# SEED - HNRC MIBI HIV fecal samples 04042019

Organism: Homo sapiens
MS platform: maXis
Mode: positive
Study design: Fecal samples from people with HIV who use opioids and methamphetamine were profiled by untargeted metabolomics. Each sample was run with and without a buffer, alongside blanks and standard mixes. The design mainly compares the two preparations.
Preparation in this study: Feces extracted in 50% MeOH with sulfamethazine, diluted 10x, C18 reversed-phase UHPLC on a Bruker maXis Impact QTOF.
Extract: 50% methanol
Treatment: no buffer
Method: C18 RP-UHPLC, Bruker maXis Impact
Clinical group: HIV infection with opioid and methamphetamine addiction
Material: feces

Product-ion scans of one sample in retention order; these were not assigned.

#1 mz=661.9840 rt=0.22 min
strong (>30%): 212.8496
medium (5-30%): 368.7298 330.7740 261.9247 252.0120 226.8656 223.0229 214.8476 196.8768 174.8951 165.9652 151.9495
weak (<5%): 400.7533 381.8873 250.8070 245.9520 228.8660 181.9569

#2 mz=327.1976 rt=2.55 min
strong (>30%): 136.0733
medium (5-30%): 271.0952 239.0658 229.1537 210.1144 120.0823 119.0490 91.0542 86.0934

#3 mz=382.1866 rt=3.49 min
strong (>30%): 382.1872
medium (5-30%): 380.2384 313.2025 304.7314 285.1298 120.0776

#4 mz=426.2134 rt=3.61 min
strong (>30%): 426.2141 180.0989
medium (5-30%): 385.0288 367.0222 305.1523 200.1047 181.1001 150.0895 129.1000 126.0884 79.0550

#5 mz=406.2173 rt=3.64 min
strong (>30%): 406.2147
medium (5-30%): 404.1989 150.0919 133.0843 120.0797 89.0591 86.0962

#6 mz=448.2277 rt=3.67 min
strong (>30%): 448.2264
medium (5-30%): 445.2143
weak (<5%): 446.3166 188.9180 180.0990 124.0759 120.0807

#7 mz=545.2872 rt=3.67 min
strong (>30%): 545.2841
medium (5-30%): 543.2802 542.7774 542.2775 133.0834
weak (<5%): 520.2718 437.2368 393.2142 349.1775 313.1097 229.1524 175.1131 173.1242 156.0731 129.1000 126.0907 120.0786 84.0425

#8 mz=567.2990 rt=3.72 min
strong (>30%): 567.2969
medium (5-30%): 564.7922 564.2933
weak (<5%): 565.2928 542.2802 481.2643 437.2374 393.2151 261.1346 243.1195 217.1037 182.0785 180.0997 155.0678 136.0730 133.0814 129.1004 89.0586

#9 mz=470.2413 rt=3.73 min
strong (>30%): 470.2407
medium (5-30%): 468.2380 467.7267 453.3005 347.1691 156.0747
weak (<5%): 202.0866

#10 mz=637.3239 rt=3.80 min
strong (>30%): 637.3243 344.1713 343.1650
medium (5-30%): 512.2396 470.2598 469.2556 345.1744
weak (<5%): 634.3389 633.8370 513.2380 346.1783

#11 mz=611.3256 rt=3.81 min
strong (>30%): 611.3249
medium (5-30%): 608.8185 608.3127
weak (<5%): 609.3140 593.3369 487.2751 486.2623 468.2500 437.2409 359.1600 349.1913 345.1797 344.1667 305.1527 261.1295 183.1481 180.1016 133.0845

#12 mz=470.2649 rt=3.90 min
strong (>30%): 470.2633 345.1792
medium (5-30%): 346.1813 344.1693 180.0997 166.0835 156.0750 126.0891
weak (<5%): 468.3017 303.1670 285.1562 110.0698

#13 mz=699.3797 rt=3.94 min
strong (>30%): 699.3773
medium (5-30%): 696.8713 696.3712
weak (<5%): 697.3730 525.2888 437.2391 393.2084 375.1964 373.1712 331.1746 305.1526 261.1303 239.1483 217.1050 215.1403 155.0706 133.0840 89.0572

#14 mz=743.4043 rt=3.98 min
strong (>30%): 743.4062
medium (5-30%): 740.8991 740.3971 133.0840
weak (<5%): 741.8954 741.3912 569.3091 481.2589 441.1246 393.2110 305.1437 221.1371 180.0990 177.1087 159.0789 136.0755 102.0534 89.0563

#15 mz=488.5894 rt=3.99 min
strong (>30%): 474.3578 345.1441
medium (5-30%): 488.5896 486.3130 481.2592 475.3578 393.2129 347.1446 346.1418 301.1557 287.1333 273.1213 245.1284 180.0998 162.0518 129.0999 128.0678 126.0888

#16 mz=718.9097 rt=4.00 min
strong (>30%): 177.1098 133.0851 89.0580
medium (5-30%): 599.3064 569.3080 474.2268 327.2014 288.1490 261.1281 243.1214 221.1377 199.0936 195.1232 175.0919 137.0600 136.0745 128.9496 111.0393

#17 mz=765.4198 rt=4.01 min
strong (>30%): 765.4200
medium (5-30%): 763.4136 762.9247 762.4124 503.2581 133.0849 89.0586
weak (<5%): 613.3270 481.2644 350.1897 349.1799 310.1343 258.1093 215.1317 166.0922 153.0587 147.1100

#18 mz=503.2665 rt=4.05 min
strong (>30%): 501.2455 481.2572 437.2343 393.2082 362.1346 361.1351 349.1780 302.1240 210.1209 210.0560 194.1184 194.0767 177.1092 176.1047 166.0800 133.0838 120.0806 89.0586

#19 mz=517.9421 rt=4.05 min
strong (>30%): 517.9403
medium (5-30%): 516.2687 515.9343 501.5871 481.2595 460.3056 437.2323 398.3412 393.2105 345.1381 273.1520 180.0998 168.0979 133.0843 89.0578

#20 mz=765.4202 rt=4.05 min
strong (>30%): 765.4180
medium (5-30%): 133.0838
weak (<5%): 763.9144 763.4129 762.9056 762.4037 691.3146 569.3078 525.2817 482.2715 481.2589 470.2755 437.2307 419.2228 177.1093 134.0906 130.0868 89.0585

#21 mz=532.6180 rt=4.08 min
strong (>30%): 532.6143
medium (5-30%): 530.6086 525.2867 519.2396 481.2625 447.2397 429.2320 349.1836 328.2114 287.1464 243.1222 180.0991 168.1034 133.0810 87.0409

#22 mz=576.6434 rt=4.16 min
strong (>30%): 576.6424
medium (5-30%): 574.9710 574.6395 569.3074 525.2847 481.2617 437.2390 432.1990 393.2114 321.1162 261.1349 210.1090 180.1005 159.0929 133.0830 129.1003 89.0568

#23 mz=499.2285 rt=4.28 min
strong (>30%): 499.2299 485.2472 463.2639 427.2464 376.2042 375.1878 295.1402 211.1211
medium (5-30%): 497.2641 451.2354 414.1888 386.2494 293.1226 285.1609 261.1586 180.0998 133.0845 102.0669

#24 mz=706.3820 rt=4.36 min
strong (>30%): 706.3810
medium (5-30%): 704.3624 644.0104 581.2960 439.1851 289.1170
weak (<5%): 593.3376 583.3017 582.2908 580.2981 565.3031 456.2150 437.2328 420.2240 343.1594 293.1830 277.1143 180.0992

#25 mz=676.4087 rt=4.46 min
strong (>30%): 676.4080
medium (5-30%): 552.3198 551.3171 382.2131 303.1701 301.1521 291.1757 180.1014
weak (<5%): 674.3903 514.2141 466.2378 384.2231 383.2162 292.1229 266.0936 192.0990 140.0655 126.0877

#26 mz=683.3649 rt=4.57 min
strong (>30%): 303.1690 266.1008 194.1148
medium (5-30%): 595.3456 392.1926 391.1839 329.1850 319.1997 304.1712 293.1838 268.1167 267.1035 220.0960 204.1002 192.1010 126.0891
weak (<5%): 470.2638 320.2058

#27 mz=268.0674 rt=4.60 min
strong (>30%): 127.0334
medium (5-30%): 263.0312 128.0375
weak (<5%): 245.0210 219.0115

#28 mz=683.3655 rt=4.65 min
strong (>30%): 266.1006
medium (5-30%): 391.1868 320.2042 319.1981 303.1677 267.1047 220.0947 204.0993 194.1160 192.1008 126.0897
weak (<5%): 595.3518 470.2639 345.1793 329.1811 304.1742 248.0901 168.0988

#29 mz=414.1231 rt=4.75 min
strong (>30%): 271.0670
medium (5-30%): 289.0780 272.0703 230.1183
weak (<5%): 414.1232 290.0853 187.0769 132.0075

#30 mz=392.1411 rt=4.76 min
strong (>30%): 249.0851
medium (5-30%): 267.0943 250.0871
weak (<5%): 268.0997 177.0283 161.1318 135.9988 127.0323

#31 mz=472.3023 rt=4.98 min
strong (>30%): 472.3024
medium (5-30%): 454.2918
weak (<5%): 135.1138

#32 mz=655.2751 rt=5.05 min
strong (>30%): 655.2756
medium (5-30%): 133.0839 89.0578
weak (<5%): 192.1080 177.1125 124.0783 102.0662

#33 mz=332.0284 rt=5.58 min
strong (>30%): 248.0069 233.0634 184.0736 183.0648
medium (5-30%): 266.0170 260.0074 253.0104 250.0059 238.0450 235.0579 232.0544 228.0007 220.0307 219.0384 218.0334 217.0269 201.0327 185.0627

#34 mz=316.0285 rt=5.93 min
strong (>30%): 244.0080 232.0093 224.0025 168.0765
medium (5-30%): 250.0173 246.0056 237.0699 236.0618 234.0081 225.9993 222.0477 217.0650 203.0433 202.0369 201.0294 188.0218 169.0804 167.0683

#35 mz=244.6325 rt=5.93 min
strong (>30%): 225.9995 224.0018 189.0353
medium (5-30%): 232.0274 225.0047 217.0663 203.9953 197.0596 190.0403 175.0152 174.0069 172.9915 167.0700 138.0232
weak (<5%): 209.0401 205.9946 162.0226 115.9581

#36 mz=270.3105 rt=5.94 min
strong (>30%): 270.3102 186.2176 168.0764
medium (5-30%): 252.0341 244.0074 237.0707 236.0639 232.0112 224.0031 222.0486 203.0443 202.0361 188.0219 167.0695
weak (<5%): 217.0641 212.0021 201.0284 102.1247

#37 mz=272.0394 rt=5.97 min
strong (>30%): 270.3109 186.2165 168.0762
medium (5-30%): 272.0388 244.0076 237.0711 236.0621 232.0097 224.0047 222.0497 220.0088 217.0642 205.0416 203.0458 202.0351 188.0212 167.0694
weak (<5%): 169.0813

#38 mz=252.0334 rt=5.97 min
strong (>30%): 232.0281 217.0647 202.0357 197.0578 167.0688
medium (5-30%): 252.0341 237.0114 235.0255 234.0253 233.0309 218.0665 216.0580 203.0294 201.0286 198.0709 196.0503 170.0503 166.0614

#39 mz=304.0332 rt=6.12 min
strong (>30%): 304.0332
medium (5-30%): 276.0010 248.0056
weak (<5%): 289.0150 277.9983 240.0592 234.0282

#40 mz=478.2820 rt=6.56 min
strong (>30%): 478.2813
medium (5-30%): 475.2765
weak (<5%): 476.2743 475.7785 453.2714 419.2295 331.1723 287.1450 271.1490 233.1863 200.1035 171.0600 165.0906 156.0759 147.0813 133.0849 121.0623 89.0559

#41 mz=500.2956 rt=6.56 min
strong (>30%): 500.2944
weak (<5%): 497.7917 497.2872 447.2357 429.2275 407.2003 233.1842 232.9086 155.0707 133.0872 117.0663

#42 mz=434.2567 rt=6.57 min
strong (>30%): 434.2546
medium (5-30%): 431.7498 431.2466 395.2549 287.1484 243.1198 199.0917 121.0635
weak (<5%): 432.2500 303.1447 273.2237 233.0677 215.0869 195.0556 165.0918 133.0852 93.0663 89.0577

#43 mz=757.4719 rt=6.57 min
strong (>30%): 757.4726

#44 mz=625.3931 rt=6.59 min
strong (>30%): 625.3930
medium (5-30%): 622.0290
weak (<5%): 623.0319 558.0173 540.0071 477.9875

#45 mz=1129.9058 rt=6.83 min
strong (>30%): 359.2933
medium (5-30%): 360.2969 341.2827 323.2712
weak (<5%): 361.2990 342.2861 263.1988 249.1832 245.2246 223.1681 209.1514 195.1353 191.1780 177.1624 169.1195 163.1468 149.1305

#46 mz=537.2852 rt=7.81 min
strong (>30%): 537.2860 509.2898
medium (5-30%): 522.2635 511.3011 510.2955 498.2827 497.2777 437.2693
weak (<5%): 523.2673 508.2445 494.2804 465.2928 449.2260 442.2212 441.2160 438.2778 436.2584 422.2501

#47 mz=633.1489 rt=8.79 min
strong (>30%): 633.1503
medium (5-30%): 357.0660
weak (<5%): 373.0927 358.0631 356.0688 355.0704 342.0168 329.2461 281.0504 268.9949 224.0692 223.0601

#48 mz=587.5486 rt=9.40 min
strong (>30%): 587.5519
medium (5-30%): 184.8871
weak (<5%): 586.0429 342.7747 285.8077 284.8193

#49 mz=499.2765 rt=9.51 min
strong (>30%): 499.2738
medium (5-30%): 497.2833 184.8856
weak (<5%): 252.8747

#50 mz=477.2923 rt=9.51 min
strong (>30%): 365.1668 309.1040 253.0413
medium (5-30%): 383.1792 366.1712 349.1357 310.1075 254.0446 251.0438 184.8873 147.1163
weak (<5%): 461.2655 177.0088 91.0546

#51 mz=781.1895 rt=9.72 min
strong (>30%): 781.1902
weak (<5%): 373.0941 357.0669 356.0715 355.0680 342.7770 281.0501 184.8871

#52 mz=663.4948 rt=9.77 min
strong (>30%): 663.4926
medium (5-30%): 577.4639 576.4561 435.2895 421.2607 285.8089 284.8127 226.9499 184.8843 162.9079 158.9573 128.0316

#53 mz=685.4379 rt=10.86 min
strong (>30%): 685.4373
weak (<5%): 685.3033

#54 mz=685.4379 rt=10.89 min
strong (>30%): 685.4379

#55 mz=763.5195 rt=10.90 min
strong (>30%): 101.0693
medium (5-30%): 226.9503 216.9207 102.0738
weak (<5%): 352.9073 196.8627

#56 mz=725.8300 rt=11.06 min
strong (>30%): 725.8293 686.4418 685.4366
medium (5-30%): 687.4506 468.9800 387.2411 226.9491 216.9218 158.9633

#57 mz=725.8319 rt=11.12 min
strong (>30%): 725.8305 686.4423 685.4382 226.9482
medium (5-30%): 687.4435 352.8906 218.9165 216.9185 158.9618

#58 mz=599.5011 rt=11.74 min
strong (>30%): 599.5018
medium (5-30%): 464.0978 319.2569 303.2284 226.9499 158.9626 90.9761
